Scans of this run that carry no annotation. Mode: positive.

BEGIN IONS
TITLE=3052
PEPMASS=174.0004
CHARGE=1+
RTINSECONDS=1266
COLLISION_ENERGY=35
63.068 27
63.274 28
67.272 31
69.234 30
73.231 29
83.781 29
91.255 29
97.019 34
134.610 34
174.001 100
END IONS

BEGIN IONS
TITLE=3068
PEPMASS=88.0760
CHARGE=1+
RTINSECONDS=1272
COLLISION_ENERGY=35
70.066 23
88.076 100
END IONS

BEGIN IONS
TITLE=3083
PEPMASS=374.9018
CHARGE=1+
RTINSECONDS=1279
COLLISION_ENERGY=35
51.676 81
53.695 69
59.073 71
60.185 96
65.205 84
70.457 72
71.773 81
76.454 89
91.235 100
155.795 98
END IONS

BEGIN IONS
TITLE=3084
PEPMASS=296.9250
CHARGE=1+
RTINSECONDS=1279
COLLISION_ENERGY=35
53.687 9
76.785 10
85.409 10
85.986 9
91.237 10
101.445 12
105.403 9
120.803 10
278.915 100
296.927 27
END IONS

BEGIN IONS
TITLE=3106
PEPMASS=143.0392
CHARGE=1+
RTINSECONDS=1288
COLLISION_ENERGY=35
78.997 3
97.008 15
102.013 6
120.024 100
143.039 72
END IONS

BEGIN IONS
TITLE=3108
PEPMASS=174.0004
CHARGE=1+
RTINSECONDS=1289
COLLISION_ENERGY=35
65.257 19
65.382 18
90.435 21
116.092 21
121.376 21
125.952 19
171.474 23
172.410 22
174.001 100
END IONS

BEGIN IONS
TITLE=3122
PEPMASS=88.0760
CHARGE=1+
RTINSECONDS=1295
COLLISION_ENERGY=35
70.066 27
88.076 100
END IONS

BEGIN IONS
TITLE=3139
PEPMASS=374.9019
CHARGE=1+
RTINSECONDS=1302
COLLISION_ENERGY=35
53.324 66
115.862 69
147.329 66
182.551 69
193.456 76
228.405 78
238.308 77
246.760 70
264.644 79
338.880 100
END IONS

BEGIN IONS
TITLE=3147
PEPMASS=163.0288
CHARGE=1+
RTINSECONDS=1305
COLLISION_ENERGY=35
50.192 26
57.384 28
66.665 27
76.848 31
78.626 32
140.013 85
145.018 44
163.029 100
END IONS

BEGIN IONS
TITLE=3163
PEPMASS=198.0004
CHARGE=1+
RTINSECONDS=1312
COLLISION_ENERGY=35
54.135 5
63.250 6
63.965 6
65.500 5
78.612 6
90.803 6
118.749 6
169.299 7
174.985 98
198.001 100
END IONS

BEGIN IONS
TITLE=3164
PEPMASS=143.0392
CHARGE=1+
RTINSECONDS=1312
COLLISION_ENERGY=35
78.997 2
97.008 12
102.013 4
120.024 100
143.039 57
END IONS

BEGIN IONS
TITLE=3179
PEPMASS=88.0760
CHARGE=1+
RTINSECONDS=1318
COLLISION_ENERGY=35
70.066 27
88.076 100
END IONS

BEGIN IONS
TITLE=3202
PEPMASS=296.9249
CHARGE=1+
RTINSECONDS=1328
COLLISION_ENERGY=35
57.183 8
74.412 12
109.001 9
226.466 10
278.915 100
296.926 32
END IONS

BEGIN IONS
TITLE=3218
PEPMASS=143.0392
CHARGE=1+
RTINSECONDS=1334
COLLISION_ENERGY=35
78.997 2
97.008 14
102.013 6
120.024 100
143.039 69
END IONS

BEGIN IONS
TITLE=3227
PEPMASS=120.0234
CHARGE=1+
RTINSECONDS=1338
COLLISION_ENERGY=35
60.987 3
71.945 3
78.998 9
97.008 58
102.012 4
102.092 28
120.024 100
END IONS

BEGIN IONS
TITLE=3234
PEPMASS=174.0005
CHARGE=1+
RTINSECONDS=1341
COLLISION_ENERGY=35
69.082 24
76.907 25
142.873 32
174.001 100
END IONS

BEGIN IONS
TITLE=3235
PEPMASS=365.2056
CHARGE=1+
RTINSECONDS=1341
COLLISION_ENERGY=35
94.055 5
124.123 6
193.133 100
339.982 7
END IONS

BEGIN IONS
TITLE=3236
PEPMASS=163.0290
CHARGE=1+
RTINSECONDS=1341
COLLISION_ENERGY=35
63.893 22
105.034 25
119.039 34
140.013 32
145.019 31
163.029 100
END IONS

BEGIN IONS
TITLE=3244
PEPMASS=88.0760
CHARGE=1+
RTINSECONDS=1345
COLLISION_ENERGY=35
58.066 1
70.066 21
78.063 1
88.076 100
END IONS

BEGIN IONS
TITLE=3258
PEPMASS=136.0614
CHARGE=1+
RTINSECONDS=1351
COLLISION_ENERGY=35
69.239 4
89.436 4
91.235 6
136.062 100
END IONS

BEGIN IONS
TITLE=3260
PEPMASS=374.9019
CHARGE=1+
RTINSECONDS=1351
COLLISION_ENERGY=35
76.811 59
89.546 59
91.236 100
115.842 62
120.677 59
140.572 65
178.657 58
207.447 60
227.457 67
296.627 67
END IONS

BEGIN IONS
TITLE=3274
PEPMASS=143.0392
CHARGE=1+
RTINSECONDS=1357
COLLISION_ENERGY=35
97.008 19
102.013 5
120.024 100
143.039 63
END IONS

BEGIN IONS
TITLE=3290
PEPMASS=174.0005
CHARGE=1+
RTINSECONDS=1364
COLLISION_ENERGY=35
50.761 52
51.197 48
66.635 53
70.633 48
90.783 54
102.116 64
114.697 63
154.096 58
174.001 100
END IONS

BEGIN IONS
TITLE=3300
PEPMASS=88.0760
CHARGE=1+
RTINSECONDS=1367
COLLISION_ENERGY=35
51.055 1
70.066 21
88.076 100
END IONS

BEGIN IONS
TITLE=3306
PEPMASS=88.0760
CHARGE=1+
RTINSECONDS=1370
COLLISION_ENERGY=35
54.341 4
65.534 4
72.081 100
73.930 4
END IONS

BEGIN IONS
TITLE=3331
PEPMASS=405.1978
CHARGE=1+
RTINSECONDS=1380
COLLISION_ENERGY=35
67.986 2
77.879 3
193.794 3
261.121 10
335.157 57
405.199 100
END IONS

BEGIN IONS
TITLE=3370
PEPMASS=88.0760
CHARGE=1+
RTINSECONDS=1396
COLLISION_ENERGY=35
53.079 1
70.066 25
88.076 100
END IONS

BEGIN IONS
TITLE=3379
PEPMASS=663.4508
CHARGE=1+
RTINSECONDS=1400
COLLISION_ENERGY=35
55.029 4
57.071 5
327.077 16
383.140 41
425.994 3
439.202 91
439.262 4
495.265 100
551.324 5
619.528 3
END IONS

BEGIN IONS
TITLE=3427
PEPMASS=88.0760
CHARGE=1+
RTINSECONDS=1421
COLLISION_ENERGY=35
65.050 1
70.066 25
88.076 100
END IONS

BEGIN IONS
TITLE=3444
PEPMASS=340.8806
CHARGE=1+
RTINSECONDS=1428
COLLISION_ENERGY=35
128.953 100
234.917 3
END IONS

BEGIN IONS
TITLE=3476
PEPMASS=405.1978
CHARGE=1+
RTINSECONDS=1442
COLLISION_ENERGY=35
69.028 23
90.010 27
155.078 25
328.361 36
335.157 62
358.887 36
405.200 100
END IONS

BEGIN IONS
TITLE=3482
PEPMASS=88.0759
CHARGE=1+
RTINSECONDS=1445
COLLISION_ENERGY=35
61.051 1
62.072 1
67.072 1
70.066 26
88.076 100
END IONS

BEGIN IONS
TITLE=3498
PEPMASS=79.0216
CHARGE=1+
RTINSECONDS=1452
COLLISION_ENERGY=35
61.011 19
62.019 5
62.990 2
63.998 45
79.022 100
END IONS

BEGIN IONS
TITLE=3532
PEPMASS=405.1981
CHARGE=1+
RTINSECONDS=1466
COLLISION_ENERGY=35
66.898 14
103.110 17
156.807 16
335.157 54
405.198 100
END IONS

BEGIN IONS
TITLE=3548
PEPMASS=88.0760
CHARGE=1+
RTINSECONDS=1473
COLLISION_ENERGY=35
70.066 25
88.076 100
END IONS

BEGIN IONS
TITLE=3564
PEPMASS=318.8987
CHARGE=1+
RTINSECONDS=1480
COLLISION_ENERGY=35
51.512 3
55.671 3
62.677 3
128.953 100
135.306 4
139.908 4
158.627 4
305.506 4
END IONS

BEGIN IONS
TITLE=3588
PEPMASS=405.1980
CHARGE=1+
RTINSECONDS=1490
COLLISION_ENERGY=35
198.798 20
308.232 20
335.158 51
405.198 100
END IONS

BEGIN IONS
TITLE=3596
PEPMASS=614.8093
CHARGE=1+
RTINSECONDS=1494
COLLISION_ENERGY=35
61.083 6
61.322 7
66.648 6
74.202 7
78.677 6
91.236 20
118.403 7
128.953 100
141.726 6
172.357 8
END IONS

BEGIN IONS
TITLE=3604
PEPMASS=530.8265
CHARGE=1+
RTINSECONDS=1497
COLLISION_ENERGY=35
58.055 5
128.953 100
332.347 8
340.883 10
346.368 7
446.847 24
END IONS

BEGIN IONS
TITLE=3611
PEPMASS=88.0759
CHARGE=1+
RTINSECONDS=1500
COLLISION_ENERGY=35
70.066 29
72.878 1
88.076 100
END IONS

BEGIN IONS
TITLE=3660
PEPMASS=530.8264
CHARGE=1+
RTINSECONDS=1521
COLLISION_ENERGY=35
51.002 5
70.936 8
88.923 6
128.953 100
173.855 7
191.238 7
340.881 19
446.845 21
509.399 8
END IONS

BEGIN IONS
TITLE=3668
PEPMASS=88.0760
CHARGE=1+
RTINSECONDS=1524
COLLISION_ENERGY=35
68.956 1
70.066 26
88.076 100
END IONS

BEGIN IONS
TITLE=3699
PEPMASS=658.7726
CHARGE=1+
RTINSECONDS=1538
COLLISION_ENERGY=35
62.000 4
72.917 4
84.107 4
128.953 100
134.049 5
311.358 5
320.078 5
447.762 6
END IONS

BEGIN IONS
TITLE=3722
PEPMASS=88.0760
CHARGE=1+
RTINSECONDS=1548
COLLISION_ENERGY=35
59.040 1
70.066 22
88.076 100
END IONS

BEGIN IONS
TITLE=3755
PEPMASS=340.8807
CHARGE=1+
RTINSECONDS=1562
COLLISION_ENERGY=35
128.953 100
234.917 3
END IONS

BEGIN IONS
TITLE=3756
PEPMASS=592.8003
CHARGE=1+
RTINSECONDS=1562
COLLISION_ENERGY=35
73.962 2
103.013 2
128.953 100
159.855 3
298.216 3
317.138 3
340.881 5
446.845 18
END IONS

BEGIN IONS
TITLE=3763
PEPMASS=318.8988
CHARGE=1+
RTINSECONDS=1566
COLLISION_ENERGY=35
50.058 2
81.844 2
82.724 3
84.445 2
120.335 3
128.953 100
234.918 5
END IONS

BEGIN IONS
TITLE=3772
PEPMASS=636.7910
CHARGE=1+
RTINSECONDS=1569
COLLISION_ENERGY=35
111.951 7
128.953 100
148.871 6
193.769 6
214.054 6
264.255 7
271.893 6
291.105 7
446.845 6
552.808 12
END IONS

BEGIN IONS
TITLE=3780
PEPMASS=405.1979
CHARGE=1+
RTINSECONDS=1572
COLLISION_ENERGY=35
128.954 24
150.153 22
207.192 22
335.158 86
405.199 100
END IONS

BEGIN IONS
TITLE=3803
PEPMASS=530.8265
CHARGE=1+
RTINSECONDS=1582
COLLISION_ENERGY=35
56.960 4
72.013 4
114.952 5
124.886 4
128.953 100
149.196 5
169.044 6
340.881 13
358.893 6
446.846 26
END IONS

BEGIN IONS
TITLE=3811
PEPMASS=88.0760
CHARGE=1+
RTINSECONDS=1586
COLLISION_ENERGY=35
50.970 1
70.066 25
88.076 100
END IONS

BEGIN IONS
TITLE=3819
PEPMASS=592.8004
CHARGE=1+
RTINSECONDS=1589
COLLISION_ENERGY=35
64.907 2
65.952 2
128.953 100
340.884 4
446.847 25
464.853 3
466.104 3
479.065 3
END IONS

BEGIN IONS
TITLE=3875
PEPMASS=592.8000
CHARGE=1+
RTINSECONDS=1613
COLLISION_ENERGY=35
89.065 2
128.953 100
278.053 2
340.881 4
356.133 2
437.080 2
438.522 2
446.846 20
END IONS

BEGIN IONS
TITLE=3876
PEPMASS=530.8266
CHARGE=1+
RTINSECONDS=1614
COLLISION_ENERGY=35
63.983 4
87.989 5
105.971 5
110.127 5
128.953 100
340.882 19
446.845 32
510.174 6
END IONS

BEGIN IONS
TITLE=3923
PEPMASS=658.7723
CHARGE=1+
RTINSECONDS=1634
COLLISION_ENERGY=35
55.713 4
74.651 4
90.815 4
91.807 4
105.243 4
116.420 5
121.721 5
128.953 100
163.162 4
221.492 4
END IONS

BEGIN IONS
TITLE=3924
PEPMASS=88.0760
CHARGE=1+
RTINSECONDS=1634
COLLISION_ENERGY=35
64.036 1
70.066 25
88.076 100
END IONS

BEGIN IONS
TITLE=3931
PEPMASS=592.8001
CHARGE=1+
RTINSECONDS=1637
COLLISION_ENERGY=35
79.930 2
122.135 3
128.953 100
340.881 4
386.101 4
393.162 3
446.844 23
538.451 3
END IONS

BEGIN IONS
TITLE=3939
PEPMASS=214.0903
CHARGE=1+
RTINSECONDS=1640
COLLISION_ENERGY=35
72.081 4
90.092 12
125.007 6
174.906 4
214.090 100
END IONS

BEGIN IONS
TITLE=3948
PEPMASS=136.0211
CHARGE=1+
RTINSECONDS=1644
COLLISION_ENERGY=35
55.710 4
64.390 4
66.664 4
90.205 4
100.628 4
110.697 4
111.197 4
116.411 4
119.341 4
136.021 100
END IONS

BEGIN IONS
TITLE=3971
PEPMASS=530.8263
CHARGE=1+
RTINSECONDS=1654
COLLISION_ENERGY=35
87.978 6
120.060 5
128.953 100
155.011 6
181.971 5
340.881 17
358.890 9
378.696 6
436.926 7
446.846 25
END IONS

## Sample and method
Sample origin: Mus musculus
MS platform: Thermo Q Exactive Orbitrap
Study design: Atlas of fetal mouse metabolism during mid-to-late gestation in normal and diabetic (Akita) pregnancy using 13C-glucose infusion. Fetal tissues were harvested at several embryonic days and infusion time points. This dataset covers placenta samples from wild type and Akita dams.
Preparation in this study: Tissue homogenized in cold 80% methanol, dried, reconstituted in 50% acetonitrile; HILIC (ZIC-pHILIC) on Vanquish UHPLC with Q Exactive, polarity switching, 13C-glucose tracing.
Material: placenta
Genotype: wild type
Method: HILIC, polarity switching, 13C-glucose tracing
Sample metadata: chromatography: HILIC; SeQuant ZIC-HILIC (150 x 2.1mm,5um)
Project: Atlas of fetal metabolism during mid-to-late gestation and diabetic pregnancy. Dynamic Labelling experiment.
